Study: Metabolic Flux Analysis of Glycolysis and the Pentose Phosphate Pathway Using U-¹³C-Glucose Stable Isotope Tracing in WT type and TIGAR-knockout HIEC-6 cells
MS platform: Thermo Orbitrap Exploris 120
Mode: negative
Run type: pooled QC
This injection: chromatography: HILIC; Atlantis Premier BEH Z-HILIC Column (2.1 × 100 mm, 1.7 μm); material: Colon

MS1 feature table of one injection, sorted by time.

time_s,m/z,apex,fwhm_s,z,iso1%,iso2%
396,881.0861,1.2e5,3,-,-,-
396,932.0271,1.1e5,3,1,57,-
396,394.9656,7.6e4,4,-,-,-
396,663.0845,6.2e4,5,-,-,-
396,602.9727,5.8e4,6,-,-,-
396,845.9539,5.5e4,2,-,-,-
396,971.4857,5.1e4,6,-,-,-
396,569.0299,4.2e4,6,-,-,-
396,496.8733,3.7e4,3,-,-,-
397,586.5016,1.4e5,5,2,70,-
397,558.0365,1.1e5,4,2,52,-
397,1002.0971,1.0e5,4,2,89,-
397,875.1073,8.3e4,3,-,-,-
397,864.1151,7.6e4,2,2,68,-
397,709.1153,7.1e4,4,-,-,-
397,995.1184,6.4e4,5,-,-,-
397,997.6233,6.0e4,5,-,-,-
397,511.4195,4.8e4,5,-,-,-
397,596.9931,4.7e4,6,-,-,-
397,914.5596,4.5e4,6,2,153,-
397,607.1209,4.3e4,2,-,-,-
397,593.0618,3.2e4,6,-,-,-
397,900.5635,3.0e4,3,-,-,-
397,538.0213,1.7e5,4,1,18,43
397,909.5456,1.7e5,5,2,125,-
397,922.0364,1.1e5,5,-,-,-
397,887.1683,1.0e5,5,1,46,-
397,984.6288,8.0e4,4,2,116,-
397,477.9225,6.5e4,5,-,-,-
397,973.1344,6.5e4,3,2,139,-
397,543.0553,6.0e4,5,-,-,-
397,392.9758,3.9e4,2,-,-,-
397,856.4419,3.2e4,5,-,-,-
398,427.8511,1.4e5,5,-,-,-
398,892.0767,1.1e5,4,-,-,-
398,657.1053,9.5e4,6,-,-,-
398,392.9031,9.1e4,5,-,-,-
398,903.0669,8.1e4,5,2,164,-
398,593.1332,6.5e4,4,-,-,-
398,909.0467,5.9e4,4,-,-,-
398,1004.0992,5.5e4,5,2,87,-
398,1007.6096,5.4e4,5,-,-,-
398,828.4827,4.8e4,5,-,-,-
398,696.0207,4.2e4,7,-,-,-
398,525.0673,4.1e4,3,-,-,-
398,399.0095,2.6e4,7,-,-,-
398,1003.5981,9.2e4,2,1,52,-
398,938.0056,8.1e4,5,-,-,-
398,768.9865,7.9e4,7,-,-,-
398,986.1275,7.4e4,5,2,70,-
398,575.5107,6.3e4,4,-,-,-
398,909.1495,6.0e4,5,-,-,-
398,886.0953,4.0e4,4,-,-,-
398,662.0836,1.3e5,6,2,61,-
398,932.5258,1.1e5,5,-,-,-
398,765.0398,9.8e4,7,-,-,-
398,731.1018,9.4e4,6,1,34,-
398,526.9251,7.3e4,6,-,-,-
398,1013.0879,5.7e4,6,2,143,-
398,653.0957,4.8e4,3,-,-,-
398,923.0404,4.7e4,2,-,-,-
398,856.9434,4.6e4,6,-,-,-
398,697.0216,4.5e4,1,-,-,-
398,478.9736,4.4e4,2,-,-,-
398,944.0860,3.7e4,3,-,-,-
398,586.9322,3.3e4,4,-,-,-
398,426.8532,2.9e4,3,-,-,-
398,521.9826,2.6e4,4,-,-,-
399,586.0009,9.0e4,5,-,-,-
399,705.0185,9.0e4,7,-,-,-
399,931.5276,8.9e4,5,-,-,-
399,995.6206,7.4e4,5,2,127,-
399,680.5538,7.1e4,6,2,90,-
399,944.0203,6.0e4,2,-,-,-
399,948.9958,5.6e4,2,-,-,-
399,942.5191,5.1e4,5,2,108,-
399,846.4539,4.9e4,5,-,-,-
399,735.0502,4.8e4,2,-,-,-
399,959.9869,4.8e4,2,2,95,-
399,575.8559,4.7e4,5,-,-,-
399,669.1504,4.6e4,2,-,-,-
399,460.9112,4.6e4,7,-,-,-
399,754.0854,4.0e4,2,-,-,-
399,673.5762,3.7e4,3,-,-,-
399,790.0202,3.6e4,4,-,-,-
399,419.9867,3.5e4,5,-,-,-
399,1026.0816,3.4e4,2,-,-,-
399,711.0296,1.5e5,4,-,-,-
399,713.0249,8.5e4,5,1,46,-
399,503.1805,8.2e4,5,-,-,-
399,772.0478,7.2e4,3,-,-,-
399,775.0672,6.8e4,4,-,-,-
399,625.9511,5.4e4,3,-,-,-
399,608.4843,4.8e4,3,2,57,-
399,693.0655,4.5e4,2,-,-,-
399,788.9716,4.4e4,2,1,76,63
399,625.4513,4.2e4,2,-,-,-
399,584.8879,4.1e4,10,-,-,-
399,797.0496,4.0e4,2,-,-,-
399,759.0935,3.9e4,2,-,-,-
399,550.8688,3.5e4,2,-,-,-
399,615.9622,3.5e4,2,-,-,-
399,728.9995,3.5e4,2,-,-,-
399,724.9795,3.4e4,2,-,-,-
399,867.0051,3.2e4,3,-,-,-
399,723.9810,3.1e4,2,-,-,-
399,691.5481,3.1e4,2,-,-,-
399,674.4403,3.1e4,2,-,-,-
399,866.0064,3.0e4,4,-,-,-
399,621.8787,2.9e4,2,-,-,-
399,791.0392,2.9e4,2,-,-,-
399,828.9644,2.8e4,3,-,-,-
399,865.0074,2.1e4,2,-,-,-
400,560.8621,1.2e5,5,-,-,-
400,810.0028,8.2e4,4,1,52,25
400,643.8635,8.1e4,4,1,22,-
400,637.8552,6.6e4,9,-,-,-
400,733.0098,5.2e4,4,1,27,40
400,498.9341,4.2e4,5,1,29,-
400,809.0074,4.0e4,3,-,-,-
400,844.9376,3.3e4,2,-,-,-
400,463.9997,3.1e4,3,-,-,-
400,822.9576,3.0e4,4,1,70,-
400,607.9845,2.9e4,2,-,-,-
400,583.8424,2.7e4,3,-,-,-
400,843.9419,2.7e4,1,-,-,-
400,831.9869,2.5e4,3,-,-,-
400,791.9682,2.3e4,2,-,-,-
400,769.9869,2.2e4,2,-,-,-
400,728.0021,2.1e4,2,-,-,-
400,659.8372,7.3e4,9,1,26,-
400,854.0505,3.4e4,3,-,-,-
400,656.8176,3.3e4,5,1,45,-
400,636.8564,2.9e4,4,-,-,-
400,681.8194,2.8e4,4,-,-,-
400,655.8195,2.7e4,5,-,-,-
400,497.9366,2.6e4,6,-,-,-
400,658.8395,2.4e4,3,-,-,-
400,832.9811,2.4e4,3,-,-,-
400,806.9826,2.4e4,3,-,-,-
401,642.8655,2.7e4,3,-,-,-
401,665.8455,2.4e4,4,-,-,-
401,738.8191,2.2e4,4,-,-,-
402,830.1150,3.0e4,5,1,47,-
403,398.9819,2.3e4,10,-,-,-
405,622.9912,1.5e5,4,1,18,6
405,635.9452,1.1e5,4,1,40,9
405,634.9468,7.9e4,4,-,-,-
405,657.9261,7.5e4,4,1,42,-
405,644.9722,4.7e4,3,1,18,-
405,616.9827,3.6e4,4,1,17,16
405,755.9041,3.5e4,4,1,46,-
405,720.9674,3.4e4,3,1,19,-
405,739.9297,3.3e4,4,1,42,-
405,639.1396,2.7e4,5,1,33,13
405,742.9506,2.5e4,4,-,-,-
405,700.9347,2.3e4,4,1,28,-
405,738.9309,2.2e4,4,-,-,-
405,698.9854,2.1e4,4,1,21,-
405,656.9279,5.2e4,4,-,-,-
405,638.9660,4.2e4,4,1,25,13
407,797.1027,3.2e4,4,1,28,-
407,775.1205,2.5e4,4,1,32,-
409,409.1102,2.2e4,4,1,18,-
409,713.9889,2.2e4,6,1,24,-
410,404.1334,5.5e4,5,-,-,-
410,403.1354,3.4e4,6,-,-,-
410,565.2919,3.1e4,5,1,22,-
410,451.2012,3.0e4,6,1,14,-
410,578.2460,2.6e4,5,1,49,-
410,533.2045,2.6e4,6,1,20,-
410,397.0482,2.2e4,10,-,-,-
410,454.0494,3.4e4,11,1,29,-
410,536.0529,2.4e4,12,-,-,-
411,489.1574,2.9e4,6,1,13,-
411,486.1371,2.6e4,6,1,42,-
411,568.1404,2.2e4,7,1,38,-
411,501.1155,2.2e4,8,-,-,-
419,481.9825,5.2e4,14,-,-,-
419,399.9795,3.0e4,24,-,-,-
419,480.9846,3.4e4,13,-,-,-
426,550.0821,2.3e4,8,-,-,-
427,490.1457,7.9e4,7,1,34,8
427,573.1481,3.2e4,8,-,-,-
427,419.8770,2.6e4,11,1,45,14
427,467.0817,2.5e4,7,-,-,-
427,494.2270,4.9e4,5,1,33,12
427,657.2350,4.0e4,6,-,-,-
427,658.2340,3.7e4,6,1,63,18
427,576.2309,3.6e4,6,1,60,17
427,468.0801,3.0e4,7,1,43,-
427,740.2370,2.7e4,6,1,68,14
427,488.0395,2.2e4,7,-,-,-
427,446.0982,2.2e4,6,1,25,-
428,575.2321,4.1e4,6,-,-,-
428,493.2289,2.7e4,5,-,-,-
428,736.1557,2.3e4,10,1,39,-
428,570.0431,2.3e4,8,1,47,-
428,749.1107,2.1e4,9,1,52,-
428,407.1445,8.0e4,7,-,-,-
428,572.1492,6.4e4,8,-,-,-
428,489.1476,5.3e4,7,-,-,-
428,571.1507,5.2e4,8,-,-,-
428,667.1069,2.4e4,8,1,51,-
428,739.2381,2.3e4,6,-,-,-
428,653.1541,3.5e4,9,-,-,-
428,654.1526,4.8e4,9,-,-,-
428,666.1081,2.5e4,9,-,-,-
428,404.0610,2.5e4,14,-,-,-
429,486.0647,3.6e4,15,-,-,-
429,485.0670,4.0e4,18,-,-,-
431,567.0702,2.8e4,19,-,-,-
432,744.0846,2.2e4,12,-,-,-
432,568.0681,3.6e4,18,-,-,-
448,399.9795,3.2e4,68,-,-,-
450,542.2204,3.0e4,11,1,27,-
455,480.9848,3.6e4,66,-,-,-
460,398.9817,2.4e4,67,-,-,-
465,598.9167,2.6e4,25,-,-,-
465,560.8774,5.3e4,35,-,-,-
466,642.8803,2.9e4,31,-,-,-
466,481.9791,1.2e5,40,1,24,7
467,538.8952,8.5e4,33,-,-,-
467,458.9279,2.8e4,30,-,-,-
469,537.8973,3.4e4,30,-,-,-
469,559.8790,2.3e4,30,-,-,-
469,658.8573,2.3e4,33,-,-,-
473,397.8734,2.1e4,84,-,-,-
554,683.1014,2.4e4,65,-,-,-
555,426.9631,2.3e4,54,-,-,-
569,478.9746,4.1e4,76,-,-,-
